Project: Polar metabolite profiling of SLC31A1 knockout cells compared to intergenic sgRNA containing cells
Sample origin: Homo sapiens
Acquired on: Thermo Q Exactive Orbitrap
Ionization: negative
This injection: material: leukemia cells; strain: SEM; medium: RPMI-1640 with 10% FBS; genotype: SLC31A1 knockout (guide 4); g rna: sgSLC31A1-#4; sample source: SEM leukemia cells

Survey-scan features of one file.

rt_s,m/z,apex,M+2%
10,94.981,3.7e6,-
47,94.981,3.7e6,-
74,94.981,3.9e6,-
74,194.906,2.7e6,-
76,94.981,3.6e6,-
92,885.556,5.3e6,-
92,788.551,3.3e6,18
93,654.304,4.9e6,5
97,339.200,7.6e6,5
98,325.184,3.5e7,5
98,374.245,5.6e6,-
99,820.575,3.6e6,-
100,311.169,5.1e7,4
100,283.264,1.0e7,-
101,297.153,3.0e7,4
102,255.233,1.9e7,1
102,749.194,5.8e6,-
102,265.029,5.0e6,-
103,275.979,3.3e6,-
105,333.014,5.5e7,17
105,242.013,2.5e7,5
105,735.175,9.9e6,17
105,721.160,7.1e6,20
105,276.987,3.7e6,11
106,379.007,3.9e8,8
106,422.996,3.3e8,8
106,226.018,1.4e8,4
106,153.997,9.8e7,5
106,847.007,6.1e7,25
106,306.985,4.0e7,9
106,350.975,2.6e7,12
106,332.006,8.7e6,-
106,364.985,7.4e6,14
106,349.009,7.1e6,9
106,152.989,6.0e6,14
106,347.035,5.0e6,-
106,169.992,3.6e6,-
106,260.992,3.3e6,-
106,94.114,2.8e6,-
106,750.196,2.7e6,-
